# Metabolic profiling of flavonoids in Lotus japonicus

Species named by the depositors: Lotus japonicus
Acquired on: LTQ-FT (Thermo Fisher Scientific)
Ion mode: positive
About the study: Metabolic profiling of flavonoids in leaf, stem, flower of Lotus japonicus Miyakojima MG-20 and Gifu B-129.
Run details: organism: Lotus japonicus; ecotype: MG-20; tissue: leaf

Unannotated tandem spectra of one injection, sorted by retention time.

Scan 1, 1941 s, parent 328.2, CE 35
133.2 [0.03]
177.1 [0.02]
250.9 [0.05]
253.1 [0.02]
283.1 [1.00]
284.1 [0.15]
309.1 [0.03]

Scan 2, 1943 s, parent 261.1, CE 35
98.1 [1.00]
99.1 [0.09]
140.1 [0.11]
204.2 [0.11]
215.1 [0.14]
219.0 [0.28]
220.0 [0.14]
221.0 [0.11]
231.2 [0.10]
240.9 [0.16]
242.1 [0.29]
243.0 [0.18]
244.2 [0.11]
261.1 [0.93]

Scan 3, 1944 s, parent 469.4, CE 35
235.2 [0.93]
307.2 [0.66]
311.3 [0.33]
323.3 [0.40]
380.2 [0.33]
395.5 [0.37]
397.3 [0.74]
419.0 [0.43]
423.1 [0.53]
425.0 [0.27]
428.1 [0.30]
451.1 [0.46]
452.1 [1.00]
455.1 [0.44]

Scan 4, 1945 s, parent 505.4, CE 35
271.3 [1.00]
359.2 [0.99]
377.3 [0.16]
401.3 [0.04]
435.4 [0.05]
445.0 [0.06]
459.2 [0.58]
460.3 [0.12]
463.5 [0.05]
486.2 [0.11]
487.1 [0.15]
488.1 [0.20]
489.5 [0.11]
494.8 [0.06]

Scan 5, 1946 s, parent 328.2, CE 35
133.0 [0.05]
147.1 [0.03]
177.0 [0.03]
251.0 [0.04]
253.0 [0.02]
283.2 [1.00]
284.1 [0.13]
309.1 [0.07]

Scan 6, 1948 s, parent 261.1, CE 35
98.0 [1.00]
99.1 [0.09]
100.2 [0.08]
204.2 [0.13]
215.1 [0.08]
217.3 [0.09]
219.0 [0.23]
220.2 [0.14]
221.0 [0.13]
239.3 [0.10]
242.2 [0.36]
243.1 [0.31]
244.2 [0.16]
261.2 [0.72]

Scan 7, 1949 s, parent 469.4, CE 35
235.2 [0.73]
307.2 [0.38]
380.1 [0.22]
395.8 [0.47]
396.8 [0.60]
423.1 [0.32]
425.2 [0.24]
427.7 [0.46]
428.7 [0.20]
449.2 [0.25]
451.2 [0.35]
452.1 [1.00]
453.3 [0.28]
454.8 [0.21]

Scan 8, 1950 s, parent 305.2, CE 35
215.8 [0.24]
217.1 [0.42]
259.2 [0.56]
260.2 [0.50]
263.0 [0.86]
263.9 [0.99]
264.9 [0.30]
269.0 [0.30]
283.1 [0.36]
286.1 [0.25]
287.2 [0.91]
288.0 [0.24]
289.1 [1.00]
305.1 [0.74]

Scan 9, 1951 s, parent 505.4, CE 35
271.3 [0.60]
359.2 [1.00]
377.1 [0.11]
403.2 [0.05]
416.2 [0.04]
458.1 [0.06]
459.1 [0.35]
460.2 [0.16]
462.7 [0.05]
483.4 [0.04]
486.1 [0.09]
487.0 [0.14]
488.1 [0.10]
494.8 [0.06]

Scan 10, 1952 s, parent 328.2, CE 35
133.0 [0.05]
177.0 [0.05]
250.9 [0.05]
252.8 [0.02]
283.1 [1.00]
284.1 [0.13]
309.2 [0.03]

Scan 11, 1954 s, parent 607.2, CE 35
341.2 [0.20]
395.2 [1.00]
396.2 [0.28]
446.3 [0.15]
476.2 [0.89]
546.2 [0.23]
559.0 [0.21]
561.1 [0.14]
562.2 [0.46]
571.1 [0.23]
587.4 [0.15]
588.2 [0.17]
589.1 [0.32]
590.2 [0.39]

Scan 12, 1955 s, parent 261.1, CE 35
98.1 [1.00]
140.2 [0.11]
186.1 [0.10]
216.1 [0.13]
217.1 [0.11]
219.0 [0.39]
220.1 [0.10]
221.0 [0.18]
240.2 [0.08]
241.7 [0.13]
242.5 [0.10]
243.1 [0.22]
244.2 [0.09]
261.2 [0.95]

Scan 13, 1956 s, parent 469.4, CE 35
235.3 [0.81]
297.2 [0.36]
307.2 [0.77]
395.3 [0.30]
396.3 [0.62]
397.3 [0.39]
422.9 [0.20]
425.1 [0.54]
448.4 [0.50]
449.3 [0.40]
451.2 [0.37]
452.1 [1.00]
453.2 [0.38]
459.8 [0.22]

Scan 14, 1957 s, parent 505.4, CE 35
177.1 [0.05]
271.4 [0.29]
326.8 [0.05]
359.2 [1.00]
377.1 [0.16]
441.1 [0.03]
457.8 [0.03]
459.1 [0.31]
460.2 [0.08]
486.1 [0.12]
487.2 [0.09]
488.2 [0.11]
494.6 [0.04]
495.4 [0.04]

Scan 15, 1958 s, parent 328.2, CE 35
133.1 [0.03]
177.0 [0.06]
251.0 [0.05]
283.1 [1.00]
284.1 [0.14]
309.0 [0.02]

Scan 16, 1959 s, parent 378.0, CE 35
308.0 [0.06]
309.3 [0.25]
310.0 [1.00]
311.0 [0.11]

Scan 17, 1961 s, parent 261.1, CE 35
98.0 [1.00]
99.0 [0.09]
140.2 [0.09]
204.2 [0.13]
215.2 [0.08]
216.2 [0.10]
218.9 [0.13]
220.0 [0.12]
221.0 [0.14]
240.1 [0.09]
242.1 [0.33]
243.1 [0.13]
244.1 [0.17]
261.2 [0.89]

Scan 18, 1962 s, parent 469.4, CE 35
235.3 [0.62]
297.1 [0.22]
307.1 [0.56]
396.1 [0.51]
396.9 [0.38]
422.9 [0.41]
424.2 [0.18]
425.1 [0.43]
433.0 [0.19]
447.5 [0.17]
448.7 [1.00]
451.1 [0.43]
452.2 [0.42]
453.2 [0.21]

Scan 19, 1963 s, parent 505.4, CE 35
177.1 [0.08]
271.3 [0.75]
359.2 [1.00]
377.0 [0.22]
422.7 [0.07]
453.1 [0.04]
459.1 [0.31]
460.2 [0.09]
470.8 [0.04]
486.2 [0.12]
487.1 [0.09]
488.2 [0.13]
494.8 [0.09]
495.6 [0.04]

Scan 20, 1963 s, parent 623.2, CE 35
201.1 [0.14]
337.1 [0.03]
355.1 [1.00]
446.9 [0.13]
531.0 [0.04]
603.1 [0.04]
604.2 [0.05]
605.1 [0.04]

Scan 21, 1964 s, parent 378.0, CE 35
308.0 [0.05]
309.2 [0.25]
310.0 [1.00]
311.1 [0.14]

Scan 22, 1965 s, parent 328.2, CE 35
133.0 [0.04]
177.0 [0.03]
251.0 [0.04]
253.0 [0.02]
283.1 [1.00]
284.0 [0.13]

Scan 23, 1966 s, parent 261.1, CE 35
98.1 [1.00]
124.2 [0.07]
140.2 [0.11]
162.2 [0.06]
179.1 [0.08]
204.1 [0.19]
216.4 [0.12]
219.2 [0.12]
220.0 [0.17]
240.4 [0.23]
242.2 [0.39]
243.0 [0.20]
244.2 [0.19]
261.3 [1.00]

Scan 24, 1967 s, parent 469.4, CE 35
235.3 [0.92]
297.1 [0.20]
307.0 [0.52]
405.1 [0.23]
422.9 [0.81]
423.9 [0.31]
425.1 [0.43]
448.4 [0.33]
449.1 [0.38]
450.4 [0.28]
451.1 [1.00]
452.2 [0.42]
453.2 [0.19]
460.4 [0.29]

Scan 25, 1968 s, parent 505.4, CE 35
177.0 [0.06]
271.2 [0.75]
343.2 [0.05]
359.2 [1.00]
377.1 [0.21]
459.1 [0.41]
460.2 [0.04]
461.2 [0.05]
482.4 [0.06]
483.5 [0.04]
486.2 [0.08]
487.2 [0.13]
488.2 [0.12]
494.9 [0.11]

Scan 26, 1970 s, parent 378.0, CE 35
308.1 [0.05]
309.2 [0.26]
310.0 [1.00]
311.0 [0.11]

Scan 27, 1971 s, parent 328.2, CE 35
133.0 [0.04]
177.1 [0.06]
250.9 [0.05]
253.1 [0.02]
283.1 [1.00]
284.1 [0.13]

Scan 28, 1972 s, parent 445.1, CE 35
177.1 [0.72]
268.9 [0.68]
296.0 [0.02]
314.2 [0.04]
335.1 [0.14]
353.0 [1.00]
399.1 [0.05]
401.0 [0.02]
404.0 [0.02]
409.2 [0.03]
426.3 [0.12]
427.0 [0.45]

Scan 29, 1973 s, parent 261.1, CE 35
98.1 [1.00]
98.9 [0.11]
140.1 [0.16]
204.1 [0.11]
215.1 [0.12]
216.2 [0.11]
219.0 [0.23]
220.1 [0.18]
220.9 [0.12]
240.2 [0.20]
242.1 [0.27]
243.2 [0.22]
244.2 [0.19]
261.2 [0.86]

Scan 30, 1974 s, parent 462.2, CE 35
177.1 [0.19]
245.3 [0.03]
268.8 [0.31]
287.2 [0.03]
330.1 [0.05]
335.0 [0.03]
353.1 [0.14]
415.2 [0.07]
416.2 [0.02]
426.8 [0.30]
443.1 [0.02]
444.1 [0.08]
444.8 [1.00]
445.8 [0.05]

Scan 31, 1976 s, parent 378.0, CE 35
308.1 [0.07]
309.1 [0.20]
309.9 [1.00]
310.9 [0.13]

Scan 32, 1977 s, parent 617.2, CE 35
471.1 [1.00]
472.1 [0.21]
542.2 [0.04]

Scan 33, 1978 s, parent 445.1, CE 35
145.1 [0.02]
177.1 [0.66]
268.9 [0.59]
335.1 [0.14]
353.1 [1.00]
426.3 [0.05]
426.9 [0.56]

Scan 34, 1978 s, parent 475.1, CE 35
175.1 [0.10]
177.2 [0.04]
207.1 [1.00]
207.8 [0.04]
298.3 [0.10]
299.0 [0.38]
327.3 [0.27]
365.1 [0.04]
383.1 [0.50]
400.9 [0.08]
428.1 [0.08]
455.8 [0.07]
456.9 [0.30]
465.8 [0.03]

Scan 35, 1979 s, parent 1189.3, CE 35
352.1 [0.31]
433.5 [0.43]
595.1 [0.74]
658.1 [0.47]
757.9 [0.46]
1042.3 [0.44]
1083.7 [0.35]
1116.6 [0.55]
1145.3 [0.36]
1153.5 [0.41]
1154.4 [0.46]
1155.6 [0.70]
1157.0 [1.00]
1157.6 [0.44]

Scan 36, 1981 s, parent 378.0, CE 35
308.1 [0.06]
309.2 [0.24]
310.0 [1.00]
310.9 [0.15]

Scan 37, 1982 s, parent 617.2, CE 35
468.9 [0.03]
471.1 [1.00]
472.1 [0.21]
541.9 [0.08]
542.7 [0.03]

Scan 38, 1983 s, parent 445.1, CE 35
177.1 [0.73]
268.4 [0.05]
269.1 [0.67]
335.2 [0.16]
353.1 [1.00]
426.5 [0.16]
427.1 [0.49]

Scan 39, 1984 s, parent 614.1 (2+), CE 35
468.0 [0.35]
468.8 [0.22]
541.2 [1.00]
542.1 [0.08]

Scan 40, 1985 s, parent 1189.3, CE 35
764.4 [0.28]
833.8 [0.16]
889.2 [0.57]
890.5 [1.00]
944.9 [0.25]
949.7 [0.27]
1017.1 [0.34]
1024.9 [0.20]
1054.4 [0.27]
1055.5 [0.12]
1058.7 [0.21]
1083.5 [0.12]
1133.5 [0.15]
1141.9 [0.16]

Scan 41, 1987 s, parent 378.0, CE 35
308.0 [0.05]
309.1 [0.22]
310.0 [1.00]
311.1 [0.13]

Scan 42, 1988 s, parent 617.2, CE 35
471.1 [1.00]
472.1 [0.22]
541.9 [0.07]
542.8 [0.04]

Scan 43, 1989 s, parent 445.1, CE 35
145.2 [0.04]
177.1 [0.78]
256.9 [0.05]
268.8 [0.69]
334.6 [0.03]
335.2 [0.15]
348.9 [0.05]
350.1 [0.04]
351.1 [0.04]
353.0 [1.00]
370.8 [0.04]
397.7 [0.04]
400.3 [0.03]
426.8 [0.71]

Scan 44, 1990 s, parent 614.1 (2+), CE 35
468.2 [0.47]
469.1 [0.06]
541.3 [1.00]
542.1 [0.07]

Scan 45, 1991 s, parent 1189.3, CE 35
478.3 [0.24]
686.9 [0.28]
738.3 [0.50]
1004.2 [0.35]
1025.3 [0.49]
1027.2 [0.25]
1065.7 [0.56]
1109.8 [0.42]
1136.2 [1.00]
1138.9 [0.28]
1143.5 [0.35]
1154.2 [0.26]
1169.6 [0.34]
1171.4 [0.85]

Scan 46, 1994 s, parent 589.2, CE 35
311.1 [0.32]
323.2 [0.36]
335.2 [0.06]
347.3 [0.05]
365.2 [0.05]
377.2 [0.07]
401.1 [0.06]
419.1 [0.05]
455.2 [0.05]
505.3 [0.07]
523.1 [0.25]
541.1 [0.25]
559.0 [1.00]
571.0 [0.05]

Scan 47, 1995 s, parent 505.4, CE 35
271.3 [0.63]
359.1 [0.17]
430.1 [0.20]
431.1 [0.25]
432.9 [0.16]
456.1 [0.17]
458.2 [0.17]
459.2 [1.00]
460.2 [0.20]
461.3 [0.15]
463.9 [0.16]
486.2 [0.66]
487.2 [0.32]
488.3 [0.26]

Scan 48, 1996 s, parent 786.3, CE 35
311.1 [0.14]
323.2 [0.11]
325.3 [0.04]
401.2 [0.06]
505.1 [0.07]
523.0 [0.22]
541.1 [0.22]
559.1 [0.91]
560.0 [0.07]
588.3 [0.20]
589.0 [1.00]
590.0 [0.06]
751.1 [0.08]
768.2 [0.04]

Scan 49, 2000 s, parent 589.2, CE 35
311.2 [0.33]
323.2 [0.33]
335.1 [0.06]
347.2 [0.06]
377.1 [0.07]
401.2 [0.09]
419.2 [0.06]
505.2 [0.11]
523.0 [0.18]
541.1 [0.27]
558.5 [0.10]
559.1 [1.00]
560.1 [0.08]
571.1 [0.06]

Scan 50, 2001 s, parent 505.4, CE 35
271.2 [1.00]
348.8 [0.14]
376.3 [0.13]
432.6 [0.11]
457.9 [0.11]
459.1 [0.66]
460.2 [0.19]
461.3 [0.25]
470.1 [0.11]
486.1 [0.40]
487.2 [0.28]
488.1 [0.12]
489.0 [0.13]
496.2 [0.11]

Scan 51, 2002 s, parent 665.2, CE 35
271.1 [1.00]
272.1 [0.15]
417.0 [0.69]
418.0 [0.13]
487.2 [0.03]
518.9 [0.11]
578.9 [0.02]
647.0 [0.02]

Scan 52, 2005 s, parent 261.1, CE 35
98.1 [0.92]
99.1 [0.12]
204.1 [0.13]
216.0 [0.10]
219.0 [0.26]
220.0 [0.11]
220.9 [0.09]
240.2 [0.15]
241.1 [0.07]
242.2 [0.28]
243.1 [0.17]
244.2 [0.20]
247.0 [0.09]
261.2 [1.00]

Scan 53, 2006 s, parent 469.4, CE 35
235.3 [1.00]
297.2 [0.19]
307.1 [0.53]
395.7 [0.83]
397.0 [0.29]
397.6 [0.19]
422.9 [0.73]
423.8 [0.27]
425.1 [0.31]
428.2 [0.28]
451.1 [0.92]
452.1 [0.62]
453.0 [0.26]
461.1 [0.37]

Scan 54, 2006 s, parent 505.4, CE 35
271.3 [1.00]
407.2 [0.18]
416.1 [0.12]
417.2 [0.11]
441.1 [0.10]
444.3 [0.09]
458.1 [0.13]
459.1 [0.70]
460.1 [0.16]
461.1 [0.10]
462.2 [0.12]
486.1 [0.32]
487.2 [0.35]
488.1 [0.16]

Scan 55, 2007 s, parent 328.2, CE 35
133.1 [0.04]
147.1 [0.02]
177.2 [0.03]
250.9 [0.06]
252.9 [0.03]
283.1 [1.00]
284.2 [0.14]
286.9 [0.02]
309.1 [0.05]

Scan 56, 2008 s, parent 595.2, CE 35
287.1 [0.22]
433.0 [1.00]
433.9 [0.04]
449.0 [0.05]

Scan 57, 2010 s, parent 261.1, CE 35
98.1 [0.93]
118.2 [0.07]
140.2 [0.09]
185.9 [0.13]
204.1 [0.13]
214.1 [0.08]
215.0 [0.14]
219.0 [0.27]
220.0 [0.17]
220.9 [0.08]
242.0 [0.35]
243.1 [0.15]
244.1 [0.17]
261.2 [1.00]

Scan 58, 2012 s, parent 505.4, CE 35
271.3 [1.00]
338.8 [0.11]
342.2 [0.19]
406.9 [0.12]
458.0 [0.11]
459.2 [0.76]
460.1 [0.12]
461.2 [0.12]
462.2 [0.10]
486.0 [0.17]
487.1 [0.37]
488.0 [0.10]
494.8 [0.13]
496.0 [0.18]

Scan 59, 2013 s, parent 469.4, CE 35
235.3 [0.20]
289.2 [0.07]
297.0 [0.07]
307.2 [0.26]
308.3 [0.07]
409.4 [0.09]
423.2 [0.05]
425.0 [0.15]
428.7 [0.09]
451.1 [1.00]
452.1 [0.31]
453.2 [0.12]
457.5 [0.07]
460.3 [0.07]

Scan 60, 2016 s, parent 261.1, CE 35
98.0 [1.00]
126.1 [0.11]
162.2 [0.07]
204.1 [0.15]
215.2 [0.08]
219.1 [0.14]
220.2 [0.18]
221.0 [0.09]
237.0 [0.07]
242.2 [0.53]
243.2 [0.26]
244.1 [0.17]
246.2 [0.07]
261.2 [0.96]

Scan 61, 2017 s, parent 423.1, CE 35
261.1 [1.00]
262.2 [0.12]
398.4 [0.02]

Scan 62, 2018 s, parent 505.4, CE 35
271.2 [1.00]
342.4 [0.09]
343.2 [0.07]
357.0 [0.05]
453.6 [0.05]
459.1 [0.38]
460.2 [0.10]
462.8 [0.06]
468.0 [0.05]
469.0 [0.05]
485.9 [0.08]
486.9 [0.17]
487.7 [0.07]
495.0 [0.05]

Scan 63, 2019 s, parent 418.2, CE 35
149.0 [0.04]
221.0 [0.37]
238.9 [1.00]
255.1 [0.39]
256.1 [0.06]
371.1 [0.17]
372.2 [0.06]
373.1 [0.03]
399.2 [0.03]
400.4 [0.14]

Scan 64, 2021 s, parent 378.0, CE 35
308.0 [0.06]
309.3 [0.29]
310.0 [1.00]
311.0 [0.12]

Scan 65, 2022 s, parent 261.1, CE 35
98.0 [0.95]
99.0 [0.07]
140.1 [0.10]
204.1 [0.16]
214.2 [0.06]
215.2 [0.20]
218.9 [0.17]
219.9 [0.09]
221.0 [0.13]
239.7 [0.11]
242.3 [0.29]
243.2 [0.13]
244.3 [0.10]
261.1 [1.00]

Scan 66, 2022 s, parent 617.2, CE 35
471.1 [1.00]
472.1 [0.21]
541.6 [0.02]

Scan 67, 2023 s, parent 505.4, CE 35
271.2 [1.00]
325.2 [0.10]
342.5 [0.08]
343.3 [0.14]
373.2 [0.08]
430.8 [0.06]
438.0 [0.06]
440.1 [0.07]
442.2 [0.06]
459.2 [0.36]
460.3 [0.15]
486.2 [0.08]
487.1 [0.17]
488.1 [0.11]

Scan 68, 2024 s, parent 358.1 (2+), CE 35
311.2 [0.32]
312.2 [0.05]
313.2 [0.12]
337.5 [1.00]

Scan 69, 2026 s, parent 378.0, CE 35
308.0 [0.05]
309.1 [0.21]
309.9 [1.00]
310.9 [0.14]

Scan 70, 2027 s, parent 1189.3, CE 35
885.6 [0.45]
894.5 [0.37]
897.5 [0.35]
904.2 [0.74]
967.3 [0.41]
979.5 [0.35]
1029.5 [0.28]
1102.3 [0.58]
1118.6 [0.38]
1124.6 [0.32]
1134.7 [0.62]
1144.8 [0.31]
1147.5 [1.00]
1149.5 [0.28]

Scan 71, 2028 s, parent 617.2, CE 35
469.3 [0.02]
471.1 [1.00]
472.1 [0.20]
541.9 [0.10]
542.8 [0.03]

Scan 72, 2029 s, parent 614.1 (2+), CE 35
468.2 [0.40]
469.1 [0.04]
541.4 [1.00]

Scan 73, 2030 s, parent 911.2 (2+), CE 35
287.1 [0.52]
432.9 [0.51]
433.9 [0.09]
541.2 [0.11]
594.8 [0.23]
614.0 [0.08]
614.7 [0.07]
1065.1 [0.98]
1066.0 [0.52]
1067.1 [0.11]
1226.3 [0.08]
1227.0 [1.00]
1227.9 [0.52]
1229.0 [0.15]

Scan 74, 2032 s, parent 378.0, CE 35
307.9 [0.05]
309.2 [0.27]
310.0 [1.00]
311.0 [0.12]

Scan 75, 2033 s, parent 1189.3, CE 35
577.2 [0.15]
614.4 [0.25]
839.4 [0.12]
908.5 [0.26]
979.7 [0.17]
984.5 [0.32]
1025.0 [0.50]
1043.9 [0.16]
1081.7 [0.24]
1089.3 [0.34]
1119.4 [0.26]
1130.5 [0.54]
1159.6 [1.00]
1173.7 [0.28]

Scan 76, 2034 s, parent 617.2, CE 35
471.1 [1.00]
472.1 [0.22]
541.9 [0.10]
542.5 [0.02]

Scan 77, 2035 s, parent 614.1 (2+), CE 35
387.3 [0.03]
468.3 [0.59]
469.2 [0.07]
541.0 [1.00]
541.7 [0.41]

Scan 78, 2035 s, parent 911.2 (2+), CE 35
287.1 [0.54]
288.1 [0.08]
432.9 [0.48]
434.0 [0.07]
468.2 [0.04]
540.9 [0.05]
594.9 [0.27]
614.2 [0.12]
1065.1 [1.00]
1066.0 [0.48]
1067.1 [0.11]
1226.9 [0.83]
1228.0 [0.44]
1228.9 [0.12]

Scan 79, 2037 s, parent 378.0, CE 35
308.1 [0.07]
309.3 [0.24]
310.0 [1.00]
311.0 [0.12]

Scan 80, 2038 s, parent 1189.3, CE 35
396.5 [0.27]
593.2 [0.88]
594.4 [0.36]
595.2 [0.40]
757.3 [0.37]
993.5 [0.36]
1025.3 [0.29]
1026.3 [0.22]
1043.2 [1.00]
1044.3 [0.73]
1060.7 [0.62]
1143.4 [0.36]
1158.0 [0.20]
1170.9 [0.24]

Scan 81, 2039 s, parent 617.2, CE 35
471.1 [1.00]
472.1 [0.21]
541.9 [0.06]

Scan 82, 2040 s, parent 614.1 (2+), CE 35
387.2 [0.03]
460.2 [0.03]
468.0 [0.47]
468.8 [0.25]
541.0 [1.00]
541.7 [0.40]

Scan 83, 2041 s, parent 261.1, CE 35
98.1 [0.66]
140.0 [0.06]
184.9 [0.07]
204.3 [0.10]
214.0 [0.05]
215.0 [0.11]
217.2 [0.09]
219.1 [0.11]
241.1 [1.00]
242.2 [0.20]
243.1 [0.07]
244.2 [0.07]
249.8 [0.22]
261.1 [0.68]

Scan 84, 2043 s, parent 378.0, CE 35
308.0 [0.05]
309.2 [0.20]
309.9 [1.00]
311.0 [0.13]

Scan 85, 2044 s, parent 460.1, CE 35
145.2 [0.03]
177.1 [0.36]
195.2 [0.17]
241.1 [0.05]
285.1 [0.05]
303.1 [0.03]
388.9 [0.09]
406.9 [0.18]
415.2 [0.07]
424.4 [0.21]
425.0 [1.00]
426.0 [0.12]
442.1 [0.03]
442.8 [0.15]

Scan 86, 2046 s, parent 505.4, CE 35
271.3 [0.51]
309.8 [0.14]
342.9 [0.15]
360.9 [0.25]
372.8 [0.20]
382.9 [0.19]
400.8 [0.19]
419.0 [0.63]
459.2 [0.39]
460.9 [0.30]
468.8 [1.00]
469.8 [0.35]
486.3 [0.19]
487.0 [0.67]

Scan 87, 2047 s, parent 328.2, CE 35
133.1 [0.04]
177.2 [0.02]
250.9 [0.05]
253.0 [0.03]
283.2 [1.00]
284.2 [0.12]

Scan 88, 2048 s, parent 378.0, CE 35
307.9 [0.06]
309.3 [0.31]
310.0 [1.00]
311.1 [0.14]

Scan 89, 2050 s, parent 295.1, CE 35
173.1 [0.03]
174.1 [0.04]
202.0 [0.02]
233.2 [0.02]
249.1 [1.00]
250.1 [0.14]
277.0 [0.14]

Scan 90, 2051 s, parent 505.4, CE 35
219.2 [0.28]
271.3 [1.00]
342.8 [0.25]
418.9 [0.32]
438.7 [0.27]
459.1 [0.96]
460.0 [0.29]
461.1 [0.60]
462.2 [0.22]
468.8 [0.55]
486.2 [0.48]
487.1 [0.75]
494.5 [0.28]
495.4 [0.29]

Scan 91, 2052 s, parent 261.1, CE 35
98.0 [0.76]
122.0 [0.09]
206.6 [0.06]
215.0 [0.15]
216.1 [0.09]
218.9 [0.20]
221.1 [0.14]
239.8 [0.10]
240.9 [0.21]
242.1 [0.31]
243.2 [0.13]
244.3 [0.13]
250.5 [0.07]
261.1 [1.00]
